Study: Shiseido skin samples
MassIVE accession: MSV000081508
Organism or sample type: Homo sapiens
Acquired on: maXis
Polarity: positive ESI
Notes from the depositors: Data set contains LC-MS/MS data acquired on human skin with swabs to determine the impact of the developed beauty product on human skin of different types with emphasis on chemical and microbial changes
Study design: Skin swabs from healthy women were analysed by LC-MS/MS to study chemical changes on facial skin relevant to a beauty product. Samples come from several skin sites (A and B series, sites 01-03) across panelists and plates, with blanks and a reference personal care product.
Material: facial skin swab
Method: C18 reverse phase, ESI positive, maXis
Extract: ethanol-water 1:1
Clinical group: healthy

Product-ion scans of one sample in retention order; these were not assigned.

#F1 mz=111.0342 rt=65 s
strong (>30%): 88.022 100.032
medium (5-30%): 79.015 100.090 101.083

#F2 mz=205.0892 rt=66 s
strong (>30%): 188.069
medium (5-30%): 146.059 189.073
weak (<5%): 115.963 159.092 192.947

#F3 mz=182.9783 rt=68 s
strong (>30%): 159.967 177.979
medium (5-30%): 102.090 113.968 130.964 135.969 148.973 163.962 166.986 182.982
weak (<5%): 161.981

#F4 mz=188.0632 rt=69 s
strong (>30%): 117.041 134.943 146.062 152.943 170.961
medium (5-30%): 119.067 125.986 132.079 143.072 144.080 155.047 162.005 184.973

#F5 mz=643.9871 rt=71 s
strong (>30%): 314.952 408.867 424.752 450.847 466.933 482.760 538.701 570.410 572.000 582.842 597.740 607.814 621.082
medium (5-30%): 111.026 472.506 617.550 636.105

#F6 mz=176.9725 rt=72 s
strong (>30%): 98.932 125.001 131.970 132.036 134.984 142.000 151.020 157.005 159.969 159.999
medium (5-30%): 153.088

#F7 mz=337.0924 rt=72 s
strong (>30%): 121.104 243.234 250.847 261.916 274.900 275.890 277.158 297.887 304.966 308.912 314.840 316.892 321.085
medium (5-30%): 304.882

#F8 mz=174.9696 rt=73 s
strong (>30%): 86.038 130.036 140.954 156.966 157.049 157.079 157.959
medium (5-30%): 124.998 139.116

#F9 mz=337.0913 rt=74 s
strong (>30%): 117.092 146.058 225.114 257.044 274.903 308.915 308.999 310.911
medium (5-30%): 307.903

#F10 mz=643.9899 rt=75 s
strong (>30%): 143.005 338.213 368.875 382.847 475.800 489.263 555.826 559.157 616.964
medium (5-30%): 488.987

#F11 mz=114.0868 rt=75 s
strong (>30%): 114.090
medium (5-30%): 114.233

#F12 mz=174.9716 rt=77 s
strong (>30%): 154.058 158.003 174.974
medium (5-30%): 97.006 110.004 114.087 124.998 145.013 156.973 157.030 157.053 165.099
weak (<5%): 159.143

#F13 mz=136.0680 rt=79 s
strong (>30%): 102.971
medium (5-30%): 94.867

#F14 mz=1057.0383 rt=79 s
strong (>30%): 136.075 943.988 945.004
medium (5-30%): 132.988 682.309 717.845 798.142 907.893 934.870 944.920 945.559
weak (<5%): 600.908 946.235 947.316

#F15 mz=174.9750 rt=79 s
strong (>30%): 101.055 106.993 146.980
medium (5-30%): 106.922

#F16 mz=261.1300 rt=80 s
strong (>30%): 130.049 191.968

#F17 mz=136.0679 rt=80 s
strong (>30%): 130.280

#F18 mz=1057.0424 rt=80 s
strong (>30%): 943.989
medium (5-30%): 136.072 154.078 733.247 886.681 945.000
weak (<5%): 219.175 677.985 858.556 944.496 946.016

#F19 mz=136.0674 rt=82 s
strong (>30%): 92.058 134.039

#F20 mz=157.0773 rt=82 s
strong (>30%): 84.960 95.087 138.992 142.984
medium (5-30%): 153.941

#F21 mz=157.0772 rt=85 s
strong (>30%): 157.082
medium (5-30%): 157.046

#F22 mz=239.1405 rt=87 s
strong (>30%): 83.082 133.081 134.091 192.023
medium (5-30%): 214.925

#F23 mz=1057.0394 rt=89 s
strong (>30%): 943.992
medium (5-30%): 136.074 137.069 308.887 860.700 863.728 875.674 939.592 944.996 945.077 959.658 1039.950
weak (<5%): 481.119 802.592 838.712 943.867 944.129 946.980

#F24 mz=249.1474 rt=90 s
strong (>30%): 136.072
medium (5-30%): 109.104 137.003 208.855 208.930 233.029
weak (<5%): 218.134

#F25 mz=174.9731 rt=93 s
strong (>30%): 97.063 104.073 156.971 158.004

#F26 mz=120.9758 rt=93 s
strong (>30%): 84.959
medium (5-30%): 88.020 102.969 120.980
weak (<5%): 100.952

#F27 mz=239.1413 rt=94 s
strong (>30%): 89.057 133.083 151.038 177.112 196.947 214.948
medium (5-30%): 133.167 151.104 163.076 220.940 223.055
weak (<5%): 125.075

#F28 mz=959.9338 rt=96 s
strong (>30%): 132.989 284.091 289.877 410.831 543.839 656.331 660.219 726.663 733.294 804.670 870.604 876.620 957.990
medium (5-30%): 253.860 385.803 731.708 885.608 947.701

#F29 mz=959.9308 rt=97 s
strong (>30%): 157.081 355.921 383.924 606.664 789.992 793.716 804.222 817.665 825.975 874.660 918.106
medium (5-30%): 147.835 724.709 952.338

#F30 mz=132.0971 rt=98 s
strong (>30%): 132.101
medium (5-30%): 86.238 87.091 108.535
weak (<5%): 86.093

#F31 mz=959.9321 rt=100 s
strong (>30%): 312.832 607.866 638.672 651.718 671.686 795.088 846.139 880.652 902.012 948.577
medium (5-30%): 800.651 859.873 957.928

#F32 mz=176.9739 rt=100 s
strong (>30%): 97.968 107.962 139.975 141.956 159.969

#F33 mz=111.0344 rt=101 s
strong (>30%): 79.029 87.003 88.024 91.020

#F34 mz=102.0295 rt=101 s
strong (>30%): 84.958 88.022 97.031
medium (5-30%): 82.017 91.023 98.024

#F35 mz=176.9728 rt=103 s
strong (>30%): 158.002 158.969 159.966 165.966
medium (5-30%): 80.116

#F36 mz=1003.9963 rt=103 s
strong (>30%): 943.981 945.004
medium (5-30%): 753.021 889.669 893.120 905.715 938.863 946.698 961.963
weak (<5%): 307.266 552.711 941.595 943.768

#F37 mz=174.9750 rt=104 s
strong (>30%): 115.035 125.061 138.966 139.961 155.995 156.968 159.098

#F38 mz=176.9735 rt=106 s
strong (>30%): 106.990 125.002 128.949 136.067 142.985 157.975 159.967 174.984
medium (5-30%): 130.961

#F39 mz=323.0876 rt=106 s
strong (>30%): 160.033 189.043 207.058 233.064 249.084 277.094 295.104 295.128
medium (5-30%): 101.067 139.048 251.072 252.081 281.323 282.924 295.072
weak (<5%): 277.193

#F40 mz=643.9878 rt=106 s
strong (>30%): 193.945 284.123 289.072 293.099 331.207 408.155 412.147 508.831 524.703 528.799 530.102 565.112 628.034 638.610
medium (5-30%): 625.940

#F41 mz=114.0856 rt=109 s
strong (>30%): 101.033
medium (5-30%): 101.057

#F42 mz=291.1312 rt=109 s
strong (>30%): 158.087 168.141 205.092 206.009 247.110 250.209 253.126 258.233
medium (5-30%): 110.062 247.263 248.089

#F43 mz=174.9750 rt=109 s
strong (>30%): 174.975
medium (5-30%): 115.037 136.070 143.993 150.053 156.960 156.979

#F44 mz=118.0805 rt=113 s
strong (>30%): 100.071

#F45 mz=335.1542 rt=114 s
strong (>30%): 149.094 185.130 223.094 232.874 248.888 257.012 274.147 277.049 288.936 308.900

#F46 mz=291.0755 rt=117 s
strong (>30%): 139.038
medium (5-30%): 111.008 119.050 123.048 124.045 156.083 165.054 166.055 169.050 179.069 188.070 188.999 205.097 207.057 234.932 247.009 275.041 289.120

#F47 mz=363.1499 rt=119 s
strong (>30%): 125.129 165.103 167.067 184.019 227.122 251.039 262.019 312.990 313.100 316.989 321.195 324.792 338.919 346.912 347.036
medium (5-30%): 303.139 325.026 326.007

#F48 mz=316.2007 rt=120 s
strong (>30%): 123.119 149.062 216.123 228.086 307.986 313.024
medium (5-30%): 102.090 176.072 176.090 209.981 239.903 260.145 275.049 277.164 280.717 282.166 297.034 314.055

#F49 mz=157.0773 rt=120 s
strong (>30%): 136.352 138.989

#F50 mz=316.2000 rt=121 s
strong (>30%): 176.092 216.124
medium (5-30%): 131.068 146.083 149.058 159.064 184.102 205.799 217.124 218.027 219.084 260.152 264.913 272.886 287.927 298.197
weak (<5%): 127.036 219.232

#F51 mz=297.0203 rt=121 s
strong (>30%): 157.806 160.987 192.107 212.926 222.988 251.932 278.108 278.990

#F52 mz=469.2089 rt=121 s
strong (>30%): 288.082 312.941 353.297 393.195 467.186
medium (5-30%): 136.006 202.095 291.082 305.139 306.149 345.056 370.904 388.856 443.672 448.853 453.237 465.872
weak (<5%): 110.062

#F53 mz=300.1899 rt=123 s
strong (>30%): 283.175
medium (5-30%): 89.060 133.085 177.109 284.175
weak (<5%): 134.086 177.145 178.118 195.124 242.083 256.084 269.044 279.926 283.234 284.207 284.252 291.087

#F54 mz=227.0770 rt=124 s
strong (>30%): 100.993 126.029 127.119 132.053 139.041 145.017 151.042 162.020 163.905 165.029 174.024 175.056 183.995 184.972 190.044 207.049 212.076 215.031

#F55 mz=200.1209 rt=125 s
strong (>30%): 154.122
medium (5-30%): 95.088 100.941 112.112 124.042 144.983 155.121 176.974 177.983 181.982
weak (<5%): 154.824 160.121 170.194

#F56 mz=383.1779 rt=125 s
strong (>30%): 125.057 133.087 141.056 171.069 185.079 215.088 217.117 229.107 261.118 303.055 313.088 325.127 327.406 329.887 343.106 366.221 373.847 381.201

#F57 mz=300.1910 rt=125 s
strong (>30%): 283.175
medium (5-30%): 89.058 133.086 177.112 284.180
weak (<5%): 134.090 195.125

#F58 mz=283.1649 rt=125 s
strong (>30%): 89.058 133.087 177.111
medium (5-30%): 97.101 133.117 137.058 139.046 178.109 183.145 195.126 225.142 227.087 239.146 242.081 261.940 262.070 265.162 281.311

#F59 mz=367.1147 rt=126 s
strong (>30%): 277.097 321.122
medium (5-30%): 207.052 233.066 251.078 251.112 278.095 295.110 306.147 321.221 322.124
weak (<5%): 127.115 177.040 225.059 265.201 314.870 326.218 327.952

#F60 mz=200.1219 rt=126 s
strong (>30%): 154.121
medium (5-30%): 95.084 112.114 116.972 121.064 150.987 155.116 169.046 176.975 195.982
weak (<5%): 116.926 165.049 177.980

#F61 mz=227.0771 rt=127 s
strong (>30%): 112.028 125.034 127.020 138.038 157.051 158.042 166.960 167.050 170.053 186.018 204.955 207.049 211.074 212.940 214.073 219.053
medium (5-30%): 127.039 187.022

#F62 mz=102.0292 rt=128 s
strong (>30%): 79.016 88.021 97.029
medium (5-30%): 84.954 89.863

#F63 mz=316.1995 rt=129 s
strong (>30%): 102.094 149.063
medium (5-30%): 181.047 189.096 208.042 231.955 232.969 260.097 272.096 289.135 300.912

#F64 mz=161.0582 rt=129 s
strong (>30%): 84.957 90.950 130.035 137.011 141.955 143.994 144.014 153.053 157.014
medium (5-30%): 144.992 148.051

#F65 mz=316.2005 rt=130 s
strong (>30%): 85.099 102.088 102.106 149.058 175.100 208.971 227.086 287.040 297.178 303.062
medium (5-30%): 115.037 191.966 210.178 296.920

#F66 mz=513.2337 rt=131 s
strong (>30%): 379.028 414.932 431.214 482.173 510.120 511.230
medium (5-30%): 310.887 344.113 353.121 360.074 377.893 472.291 482.221 489.004 497.780 506.231 507.492 510.903

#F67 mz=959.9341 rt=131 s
strong (>30%): 272.175 358.130 410.841 423.939 431.130 434.874 481.221 484.086 563.710 586.714 612.167 644.644 663.071 726.983 915.545 958.018
medium (5-30%): 410.118 922.003

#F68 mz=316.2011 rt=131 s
strong (>30%): 102.090 107.068 131.074 133.111 149.059 208.131 221.066 247.030 251.909 296.915 297.037 314.221
medium (5-30%): 84.085 272.103 282.163 287.119 300.180 300.926

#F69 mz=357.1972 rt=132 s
strong (>30%): 133.083 134.089 177.108 272.888 285.172 297.101 325.108 331.223 339.202 355.171 355.257
medium (5-30%): 163.094 187.105 189.102 313.188 320.900 350.865 354.887

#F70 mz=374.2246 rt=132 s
strong (>30%): 357.214
medium (5-30%): 101.059 133.085 136.076 145.084 185.083 245.060 269.158 283.951 313.963 358.214
weak (<5%): 89.058 137.066 215.120 295.068 340.880 354.897 357.898

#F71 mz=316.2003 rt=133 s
strong (>30%): 102.089 123.114 182.057 281.098 304.124
medium (5-30%): 105.032 115.039 136.034 159.113 161.048 171.113 209.086 211.132 216.121 238.219 268.073 283.159 300.220

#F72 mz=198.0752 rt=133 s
strong (>30%): 96.092 139.018 145.055 150.993 154.122 163.145 167.064 174.981 176.066 192.999
medium (5-30%): 179.070

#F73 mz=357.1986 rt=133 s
strong (>30%): 101.059 133.084 145.086 189.109
medium (5-30%): 143.083 151.099 163.088 177.007 190.113 208.124 249.091 290.893 296.180 309.068 331.226 338.913 339.195 355.281

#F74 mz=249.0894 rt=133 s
strong (>30%): 117.038 125.034 126.042 145.010 149.009 155.019 159.057 163.027 181.043 187.062 207.051 211.073 220.078 227.082 229.996 230.983 233.071 239.909
